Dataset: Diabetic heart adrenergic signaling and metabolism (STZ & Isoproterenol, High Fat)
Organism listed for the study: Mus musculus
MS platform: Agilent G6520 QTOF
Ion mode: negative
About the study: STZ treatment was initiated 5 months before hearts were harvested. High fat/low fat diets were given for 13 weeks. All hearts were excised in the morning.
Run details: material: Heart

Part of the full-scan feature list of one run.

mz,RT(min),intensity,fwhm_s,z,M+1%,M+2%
395.868,21.79,7.9e2,67,-,-,-
259.923,21.81,1.2e3,15,-,-,-
416.270,21.83,7.9e2,41,-,-,-
424.096,21.86,1.0e3,23,-,-,-
174.059,21.86,8.7e2,30,-,-,-
117.019,21.86,7.8e2,8,-,-,-
174.012,21.88,9.5e2,16,-,-,-
250.982,21.88,8.9e2,15,-,-,-
255.236,21.88,7.3e2,7,-,-,-
412.081,21.89,1.7e3,26,-,-,-
493.131,21.89,9.4e2,26,-,-,-
248.980,21.89,9.2e2,13,-,-,-
438.090,21.89,8.5e2,13,-,-,-
300.017,21.91,9.7e2,17,-,-,-
959.974,21.91,9.5e2,34,-,-,-
413.077,21.91,7.7e2,17,-,-,-
981.316,21.91,7.4e2,6,-,-,-
477.271,21.91,7.0e2,18,-,-,-
415.021,21.91,6.9e2,15,-,-,-
67.020,21.93,1.6e3,19,-,-,-
489.058,21.93,1.0e3,15,-,-,-
493.135,21.93,9.3e2,10,-,-,-
452.948,21.94,1.5e3,26,-,-,-
434.298,21.94,1.3e3,63,-,-,-
503.072,21.94,6.9e2,26,-,-,-
255.232,21.96,8.3e2,20,-,-,-
174.959,21.98,1.6e3,11,-,-,-
750.055,21.98,1.0e3,17,-,-,-
310.509,21.99,8.1e2,11,-,-,-
643.007,22.01,1.5e3,12,-,-,-
709.947,22.01,1.4e3,11,-,-,-
288.909,22.01,9.9e2,8,-,-,-
488.287,22.01,7.2e2,16,-,-,-
705.984,22.03,1.4e3,17,-,-,-
509.959,22.03,9.2e2,10,-,-,-
272.958,22.03,8.6e2,16,-,-,-
432.939,22.03,7.5e2,22,-,-,-
679.968,22.04,1.5e3,16,1,33,-
828.993,22.04,7.0e2,11,-,-,-
657.976,22.06,1.4e3,15,1,45,-
697.996,22.06,8.4e2,15,-,-,-
484.965,22.08,1.6e3,16,-,-,-
174.963,22.08,1.4e3,5,-,-,-
426.024,22.08,1.0e3,15,-,-,-
438.097,22.08,8.0e2,11,-,-,-
703.023,22.08,7.7e2,10,-,-,-
821.044,22.08,6.9e2,14,-,-,-
134.046,22.11,1.6e3,19,-,-,-
377.993,22.11,1.3e3,21,-,-,-
692.008,22.11,8.0e2,5,-,-,-
275.105,22.13,8.9e2,14,-,-,-
375.974,22.14,1.2e3,26,-,-,-
117.017,22.16,8.8e2,8,-,-,-
928.060,22.18,1.6e3,6,-,-,-
340.939,22.18,1.2e3,5,-,-,-
174.060,22.18,9.6e2,4,-,-,-
456.971,22.18,7.0e2,28,-,-,-
841.975,22.19,1.6e3,8,-,-,-
444.916,22.19,1.3e3,7,-,-,-
418.919,22.21,8.6e2,6,-,-,-
365.939,22.23,1.0e3,8,-,-,-
501.267,22.23,7.4e2,35,-,-,-
177.039,22.23,7.2e2,21,-,-,-
351.002,22.24,1.0e3,8,-,-,-
318.149,22.24,7.0e2,17,-,-,-
370.876,22.28,1.1e3,11,-,-,-
174.060,22.29,1.2e3,52,-,-,-
152.986,22.29,1.2e3,6,-,-,-
477.270,22.29,8.6e2,9,-,-,-
208.072,22.29,8.5e2,41,-,-,-
395.866,22.31,8.0e2,7,-,-,-
476.336,22.31,7.0e2,11,-,-,-
377.027,22.33,1.1e3,6,-,-,-
380.906,22.33,1.0e3,44,-,-,-
116.960,22.34,1.7e3,32,-,-,-
229.013,22.36,6.9e2,19,-,-,-
473.279,22.36,6.9e2,35,-,-,-
311.910,22.38,1.4e3,16,-,-,-
432.268,22.38,6.9e2,39,-,-,-
365.890,22.39,8.8e2,26,-,-,-
416.268,22.39,7.4e2,17,-,-,-
488.286,22.39,7.2e2,19,-,-,-
395.871,22.41,1.0e3,20,-,-,-
138.939,22.41,8.1e2,50,-,-,-
270.897,22.41,7.9e2,8,-,-,-
558.070,22.41,7.6e2,5,-,-,-
255.235,22.41,7.5e2,25,-,-,-
518.847,22.41,7.0e2,25,-,-,-
380.908,22.42,1.0e3,7,-,-,-
275.019,22.44,1.1e3,25,-,-,-
318.887,22.44,1.1e3,34,-,-,-
173.078,22.44,7.4e2,9,-,-,-
397.866,22.46,1.2e3,24,-,-,-
447.274,22.46,1.1e3,69,-,-,-
313.908,22.46,1.0e3,37,-,-,-
216.913,22.46,8.5e2,9,-,-,-
325.023,22.46,8.1e2,16,-,-,-
263.009,22.47,1.6e3,6,-,-,-
314.908,22.47,1.3e3,33,-,-,-
235.923,22.47,8.3e2,17,-,-,-
